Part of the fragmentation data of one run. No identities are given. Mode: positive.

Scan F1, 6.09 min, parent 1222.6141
229.153 123
383.228 404
384.232 258
440.251 143
575.289 92
627.352 421
628.350 211
629.355 77
670.338 111
1222.614 1000

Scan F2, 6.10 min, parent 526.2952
197.164 307
217.133 120
225.158 132
245.113 1000
246.115 146
342.181 391
343.184 74
427.269 146
455.263 289
456.270 86

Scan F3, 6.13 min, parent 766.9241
169.133 282
227.102 268
344.180 1000
381.211 327
409.207 707
508.276 968
509.276 289
583.323 729
584.326 237
607.343 371

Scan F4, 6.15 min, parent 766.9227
227.101 278
344.180 1000
381.212 266
409.206 858
410.210 193
508.275 940
509.278 274
583.322 668
584.326 216
607.344 346

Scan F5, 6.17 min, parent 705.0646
226.154 237
229.154 94
244.127 126
245.112 1000
246.116 116
254.149 157
342.178 127
455.265 101
583.322 292
638.350 81

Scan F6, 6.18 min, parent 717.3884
169.133 142
245.113 1000
246.115 127
381.211 162
409.208 400
455.264 120
508.276 439
583.323 352
584.328 136
607.344 151

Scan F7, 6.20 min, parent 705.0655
226.154 233
229.152 76
244.128 253
245.112 1000
246.116 125
254.149 143
342.181 96
411.188 123
455.264 133
583.324 214

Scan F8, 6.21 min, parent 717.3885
245.113 1000
381.212 200
409.208 426
455.265 134
480.280 124
508.275 372
509.278 131
583.324 356
584.327 143
607.345 125

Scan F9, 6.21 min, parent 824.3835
212.102 193
229.154 1000
274.091 171
440.249 500
441.253 143
473.167 171
491.177 531
534.221 237
562.214 306
647.301 156

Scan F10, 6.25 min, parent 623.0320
393.969 188
413.979 136
415.973 124
455.985 207
475.993 152
477.989 333
540.005 921
541.008 102
558.018 300
623.033 1000

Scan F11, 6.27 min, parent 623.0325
331.953 111
393.968 171
413.974 113
455.985 198
475.992 282
477.989 311
540.006 828
541.010 117
558.013 288
623.030 1000

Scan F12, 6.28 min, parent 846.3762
229.156 580
230.117 355
234.106 623
245.111 683
324.154 323
326.208 327
420.207 542
452.184 577
454.190 378
670.339 1000

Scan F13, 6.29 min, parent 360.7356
140.143 438
147.077 183
154.157 240
169.137 66
227.101 165
244.128 212
253.227 992
254.230 161
281.221 1000
282.223 103

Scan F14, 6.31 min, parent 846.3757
216.099 369
217.082 397
234.108 534
244.127 541
245.118 441
595.282 367
670.337 1000
671.344 369
693.248 521
757.363 423

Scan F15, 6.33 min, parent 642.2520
130.049 119
147.078 94
167.081 1000
195.075 899
215.138 138
229.151 95
245.076 103
262.101 150
381.158 107
640.268 92

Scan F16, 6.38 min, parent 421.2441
151.123 463
152.129 102
156.083 62
159.084 56
179.119 238
188.147 100
207.112 1000
208.113 118
209.095 62
215.139 276

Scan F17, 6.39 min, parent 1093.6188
245.112 406
344.182 1000
376.185 340
377.184 188
440.250 200
583.320 323
584.322 210
601.266 266
714.347 208
926.499 245

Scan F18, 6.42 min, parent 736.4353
229.154 36
244.129 34
307.125 132
406.194 1000
407.196 209
408.199 34

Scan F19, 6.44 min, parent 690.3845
212.104 132
229.155 707
230.159 101
245.112 1000
342.185 95
406.193 216
440.251 141
455.262 130
583.320 285
638.349 101

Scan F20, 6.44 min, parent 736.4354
229.154 45
230.114 34
244.128 68
307.126 164
308.132 30
406.193 1000
407.197 259
408.201 50

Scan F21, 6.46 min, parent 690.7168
211.144 132
212.105 166
215.136 144
229.154 689
230.156 166
245.112 1000
406.192 263
440.252 168
455.264 156
583.322 225

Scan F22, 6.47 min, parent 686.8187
212.103 187
215.139 116
229.153 1000
230.156 141
245.114 374
384.142 171
423.225 109
440.249 291
441.247 103
534.216 133

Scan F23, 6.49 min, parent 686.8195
187.107 111
212.104 156
215.136 95
229.155 1000
230.112 86
230.157 94
244.126 156
245.111 131
440.245 204
453.163 93

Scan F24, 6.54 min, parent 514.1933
126.025 61
167.081 1000
168.082 150
195.076 562
197.090 63
227.116 300
229.151 113
255.112 155
256.116 69
273.131 95

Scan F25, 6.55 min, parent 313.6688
116.071 131
156.099 68
178.062 130
205.072 50
206.057 311
207.059 37
273.134 1000
274.136 117
301.129 117
302.126 41

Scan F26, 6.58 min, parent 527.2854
120.082 144
155.082 165
217.131 243
229.154 180
245.114 1000
246.117 133
297.146 222
342.181 320
455.267 172
486.266 130

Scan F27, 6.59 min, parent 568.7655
141.100 154
169.096 188
186.123 1000
201.121 385
214.120 178
284.123 599
312.156 286
369.211 165
397.207 381
496.273 161

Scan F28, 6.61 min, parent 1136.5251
284.121 264
397.210 343
496.276 229
610.321 328
709.385 228
825.431 478
923.419 934
924.419 378
1038.556 308
1136.525 1000

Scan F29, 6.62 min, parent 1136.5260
284.122 262
397.206 413
496.275 343
610.320 246
709.390 295
825.436 383
923.411 868
924.414 555
1038.550 322
1136.532 1000

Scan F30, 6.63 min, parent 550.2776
136.076 104
155.080 210
183.150 287
213.086 158
230.113 1000
244.127 91
252.135 199
337.222 474
359.160 268
365.216 190

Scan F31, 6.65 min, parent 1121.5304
230.113 92
244.127 135
245.110 76
365.214 93
594.324 222
595.331 127
616.302 69
781.473 74
1104.508 98
1121.532 1000

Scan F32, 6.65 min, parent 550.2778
136.076 113
155.080 230
183.149 274
213.086 114
230.113 1000
231.115 192
240.169 145
337.221 333
359.159 243
365.218 226

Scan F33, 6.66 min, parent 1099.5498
230.114 279
337.221 521
338.229 110
359.158 231
365.216 900
366.222 322
506.225 178
594.327 1000
595.328 354
596.330 128

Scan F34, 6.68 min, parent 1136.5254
397.207 312
496.276 271
610.321 242
709.387 208
825.435 467
826.439 251
923.413 745
924.415 424
1038.548 212
1136.526 1000

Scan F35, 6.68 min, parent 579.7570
141.102 162
169.095 171
186.123 1000
187.127 143
201.124 147
214.117 333
284.125 200
312.154 101
397.209 140
496.277 98

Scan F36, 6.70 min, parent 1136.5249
284.122 223
397.206 373
496.277 327
610.322 260
709.386 253
825.438 568
923.413 1000
924.419 437
1038.547 245
1136.526 925

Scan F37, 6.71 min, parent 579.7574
141.102 85
169.097 115
186.123 1000
187.125 91
201.122 156
214.118 209
284.123 208
312.155 133
369.210 83
397.207 162

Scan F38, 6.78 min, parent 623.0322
331.952 122
393.970 264
413.980 168
415.972 183
455.985 184
475.993 267
477.990 380
540.006 962
558.019 365
623.032 1000

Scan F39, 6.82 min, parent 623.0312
393.970 200
413.978 115
415.972 114
455.987 191
475.993 199
477.988 310
540.005 891
541.005 102
558.017 306
623.031 1000

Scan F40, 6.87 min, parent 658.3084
183.146 40
211.144 49
227.102 64
230.111 37
244.128 50
245.113 1000
246.113 155
267.131 333
268.135 42
303.181 84

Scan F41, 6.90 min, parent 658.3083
159.094 103
183.148 203
211.144 161
229.153 138
244.127 176
245.113 1000
263.143 84
267.133 294
303.182 270
331.176 84

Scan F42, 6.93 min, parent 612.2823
169.100 199
186.123 926
214.122 356
244.127 264
280.143 1000
281.147 174
284.120 250
288.150 184
397.209 337
496.273 226

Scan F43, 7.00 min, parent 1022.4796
245.110 231
383.190 280
397.207 310
468.284 166
496.277 704
595.345 297
596.346 169
924.506 417
925.510 218
1022.484 1000

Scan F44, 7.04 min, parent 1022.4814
169.132 153
284.125 270
383.192 306
397.204 257
496.273 512
595.343 313
724.385 159
924.506 545
925.508 229
1022.481 1000

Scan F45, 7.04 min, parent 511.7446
155.069 131
201.123 266
245.113 102
266.150 127
268.150 1000
284.123 323
312.151 161
369.212 98
383.187 134
397.209 174

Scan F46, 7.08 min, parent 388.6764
136.075 637
137.078 88
141.065 95
159.074 245
185.092 76
197.128 802
198.129 78
203.102 1000
204.105 97
225.121 275

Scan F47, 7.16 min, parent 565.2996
193.097 854
213.086 143
221.091 295
226.118 412
230.112 1000
231.116 107
339.203 109
446.199 131
468.243 219
559.286 122

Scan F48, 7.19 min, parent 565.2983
193.096 762
213.086 115
221.092 273
226.119 389
230.113 1000
231.113 87
339.200 129
446.199 144
468.250 296
559.281 115

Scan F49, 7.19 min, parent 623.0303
393.968 194
413.975 134
415.973 138
455.986 168
475.992 205
477.990 414
540.007 904
541.009 132
558.015 325
623.031 1000

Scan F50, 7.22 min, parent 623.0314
393.971 260
413.977 118
415.972 183
455.987 242
475.994 244
477.986 349
540.007 1000
541.012 109
558.016 284
623.031 850

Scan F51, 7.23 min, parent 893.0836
186.075 184
204.086 340
230.111 671
245.119 171
274.091 1000
275.092 146
292.106 380
316.186 176
317.142 164
344.182 218

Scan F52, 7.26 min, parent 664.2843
136.075 644
137.075 58
203.102 1000
204.106 197
229.158 120
244.131 116
245.106 79
344.184 74
528.271 97
622.030 455

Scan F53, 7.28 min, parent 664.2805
136.075 742
203.101 1000
204.103 208
205.102 89
229.154 160
244.132 84
245.122 92
528.267 141
622.032 649
623.031 89

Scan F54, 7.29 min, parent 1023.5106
229.154 95
244.130 84
245.112 71
383.224 75
384.229 59
496.283 55
528.267 47
827.432 49
924.512 61
1023.518 1000

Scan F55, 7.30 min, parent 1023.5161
229.153 74
245.117 112
383.230 94
384.227 64
496.271 53
530.282 61
827.430 73
924.459 55
924.502 60
1023.524 1000

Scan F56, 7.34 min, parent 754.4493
174.125 97
244.129 1000
245.126 136
287.211 423
288.213 94
315.205 439
412.260 122
440.249 157
473.274 93
511.329 107

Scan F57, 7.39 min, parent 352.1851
123.054 94
140.032 68
147.090 66
175.087 253
179.116 583
180.121 106
193.096 1000
194.099 138
235.106 409
236.106 77

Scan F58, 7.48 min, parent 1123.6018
295.166 486
344.182 820
392.217 475
472.238 379
539.284 1000
540.289 258
583.324 360
652.369 804
653.372 247
780.429 249

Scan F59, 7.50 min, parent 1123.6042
295.163 780
344.179 965
392.216 691
472.239 463
511.286 388
539.285 1000
540.291 456
583.322 445
652.368 954
653.372 452

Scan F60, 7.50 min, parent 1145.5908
215.132 46
245.110 53
295.166 56
373.167 46
377.192 44
472.240 55
528.262 134
539.269 47
948.492 44
1145.591 1000

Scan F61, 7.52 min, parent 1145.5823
230.151 80
245.107 143
331.165 76
341.182 86
466.309 74
528.270 248
529.273 81
539.293 80
583.331 80
1145.588 1000

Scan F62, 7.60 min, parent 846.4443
119.086 888
135.079 363
199.111 102
230.110 182
281.138 198
415.206 556
437.193 1000
438.196 104
528.276 129
843.417 109

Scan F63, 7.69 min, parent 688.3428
183.146 622
184.151 142
211.144 532
229.155 251
244.129 183
268.074 376
335.149 1000
336.155 271
363.145 704
364.149 115

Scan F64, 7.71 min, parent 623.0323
331.952 123
393.970 205
413.974 140
415.971 138
455.989 183
475.992 189
477.988 397
540.007 931
558.016 379
623.032 1000

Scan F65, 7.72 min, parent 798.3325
229.153 69
459.182 229
460.183 103
466.299 58
528.216 54
574.216 212
575.212 55
711.286 59
780.306 47
798.330 1000

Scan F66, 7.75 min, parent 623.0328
331.954 130
393.969 214
413.973 119
455.986 173
475.994 236
477.988 399
540.008 857
541.011 115
558.019 255
623.033 1000

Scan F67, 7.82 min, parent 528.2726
155.080 70
167.079 31
198.150 33
253.096 32
255.168 30
259.104 44
284.126 31
302.132 162
320.201 31
528.271 1000

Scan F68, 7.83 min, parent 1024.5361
245.111 615
295.165 650
355.160 230
373.171 248
392.217 730
539.286 1000
583.333 349
652.372 495
653.376 297
780.431 226

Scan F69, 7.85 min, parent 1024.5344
245.112 463
295.164 983
355.162 312
373.167 289
392.216 687
511.291 367
539.285 1000
540.284 274
583.324 437
652.371 635

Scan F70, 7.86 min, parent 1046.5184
130.064 40
203.105 53
229.155 45
230.113 40
245.108 67
344.170 42
528.276 76
530.252 43
653.392 39
1046.518 1000

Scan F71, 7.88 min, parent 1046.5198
204.087 36
211.142 28
229.159 43
245.119 31
344.183 32
528.272 49
530.238 29
531.242 31
583.325 31
1046.523 1000

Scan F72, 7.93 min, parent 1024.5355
245.112 595
295.164 767
373.170 304
392.218 937
511.294 410
539.284 1000
540.287 361
583.324 608
652.372 658
653.375 254

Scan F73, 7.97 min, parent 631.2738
147.075 77
183.091 153
184.073 254
229.096 1000
229.153 115
230.100 91
241.082 155
258.108 163
276.115 70
283.139 78

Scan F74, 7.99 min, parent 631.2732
147.075 106
183.091 141
184.076 331
188.071 161
229.095 1000
229.155 81
230.097 186
241.081 104
255.154 78
258.108 200

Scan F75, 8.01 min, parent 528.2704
120.078 34
155.078 26
174.125 26
188.146 26
215.137 40
232.118 22
257.142 49
266.214 21
288.120 28
528.273 1000

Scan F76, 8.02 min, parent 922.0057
183.147 107
204.086 98
215.137 84
227.101 86
230.114 87
326.203 102
437.165 135
528.267 474
529.274 121
922.009 1000

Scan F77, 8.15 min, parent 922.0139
215.138 78
229.153 181
230.158 77
244.121 87
296.174 73
488.279 78
507.292 83
528.272 271
529.287 155
922.017 1000

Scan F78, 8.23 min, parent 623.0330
351.957 131
393.969 241
413.977 201
415.973 125
455.986 238
475.992 269
477.987 350
540.007 1000
558.018 290
623.032 862

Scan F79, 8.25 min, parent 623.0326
393.969 219
413.976 179
415.972 122
455.984 242
475.994 228
477.990 467
540.005 1000
541.009 139
558.016 404
623.031 986

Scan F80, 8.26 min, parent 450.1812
130.065 495
232.103 51
245.107 501
246.111 126
257.101 96
275.118 158
276.116 57
303.114 78
321.123 1000
322.128 103

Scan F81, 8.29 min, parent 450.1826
130.064 472
176.142 112
191.159 125
245.106 457
246.107 157
257.096 128
258.115 117
275.123 257
321.121 1000
322.125 167

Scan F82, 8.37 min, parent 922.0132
230.124 61
275.101 64
302.167 101
428.219 66
488.278 103
528.268 423
529.273 103
530.270 113
640.219 62
922.011 1000

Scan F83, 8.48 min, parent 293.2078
103.058 74
120.079 1000
121.082 86
130.058 109
146.029 78
158.059 413
166.086 160
201.102 501
247.110 280
249.159 161

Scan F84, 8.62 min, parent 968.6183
323.272 38
324.272 35
330.182 37
341.278 94
344.187 33
466.298 1000
467.302 439
468.304 144
528.270 117
529.279 51

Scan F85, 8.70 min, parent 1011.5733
187.101 22
314.185 30
489.271 24
506.286 25
525.207 22
528.272 1000
529.274 237
530.273 120
531.274 32
1011.559 32

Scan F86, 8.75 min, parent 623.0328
331.952 120
393.971 212
413.977 141
415.973 123
455.986 182
475.993 168
477.989 378
540.006 939
558.015 297
623.032 1000

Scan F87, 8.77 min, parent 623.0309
331.953 122
393.970 191
413.976 101
415.974 111
455.987 167
475.993 194
477.988 350
540.007 1000
558.019 295
623.032 859

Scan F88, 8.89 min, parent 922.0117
134.028 58
229.148 111
329.098 66
488.271 124
489.290 67
528.268 356
529.263 136
530.274 115
587.062 59
922.011 1000

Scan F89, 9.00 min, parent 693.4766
133.084 31
165.022 31
229.158 44
245.135 28
268.126 30
321.103 22
351.079 28
488.274 69
529.260 22
693.476 1000

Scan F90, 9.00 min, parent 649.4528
147.076 35
158.978 37
174.968 29
244.126 43
377.250 23
395.278 29
528.277 45
529.284 31
647.538 29
649.450 1000

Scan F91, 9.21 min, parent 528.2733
115.056 11
133.087 10
167.083 10
199.122 11
229.158 10
234.110 14
255.135 10
321.171 11
412.130 14
528.271 1000

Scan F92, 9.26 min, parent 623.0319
393.970 190
413.975 144
415.970 98
455.987 178
475.992 259
477.989 285
540.006 916
541.009 113
558.016 227
623.033 1000

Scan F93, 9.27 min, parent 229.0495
111.987 60
116.109 56
118.061 53
123.082 62
155.026 57
156.063 153
183.089 1000
184.092 205
185.070 85
189.112 112

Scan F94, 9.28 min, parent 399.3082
120.080 37
196.177 27
206.075 37
229.055 37
264.135 26
291.170 29
292.175 39
336.230 112
339.176 30
399.309 1000

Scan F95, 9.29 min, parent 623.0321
393.969 234
413.974 140
415.972 163
455.986 153
475.993 255
477.990 327
540.006 840
541.008 105
558.014 308
623.030 1000

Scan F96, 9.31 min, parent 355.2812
111.121 70
119.053 151
128.069 61
147.078 112
149.060 83
169.135 87
181.033 66
241.154 69
310.211 48
355.281 1000

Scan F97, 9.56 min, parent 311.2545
130.065 58
142.055 47
179.145 49
186.099 57
191.046 54
208.036 52
238.149 66
266.133 131
309.165 74
311.255 1000

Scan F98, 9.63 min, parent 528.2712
118.091 10
133.083 23
177.110 21
259.108 10
265.087 10
334.165 10
344.316 10
348.133 11
526.234 11
528.272 1000

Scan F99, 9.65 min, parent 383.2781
126.093 93
225.162 91
234.112 152
263.102 248
279.172 126
291.169 372
336.227 391
337.221 80
381.285 281
383.274 1000

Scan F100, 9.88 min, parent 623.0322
331.954 164
393.970 225
413.978 154
415.972 135
455.984 202
475.995 185
477.988 411
540.006 918
558.015 273
623.032 1000

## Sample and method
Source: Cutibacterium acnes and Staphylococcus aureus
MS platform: maXis
Preparation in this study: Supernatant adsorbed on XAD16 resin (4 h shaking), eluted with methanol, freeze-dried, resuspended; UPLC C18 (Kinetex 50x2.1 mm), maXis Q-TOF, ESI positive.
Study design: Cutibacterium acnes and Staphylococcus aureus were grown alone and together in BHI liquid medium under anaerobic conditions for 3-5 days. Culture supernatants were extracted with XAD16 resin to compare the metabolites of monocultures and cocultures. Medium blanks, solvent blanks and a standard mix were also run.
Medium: BHI liquid medium
Strain: KPA171202 and JE2
Material: culture supernatant XAD16 extract
Method: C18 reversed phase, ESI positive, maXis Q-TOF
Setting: anaerobic culture
Treatment: coculture
Project: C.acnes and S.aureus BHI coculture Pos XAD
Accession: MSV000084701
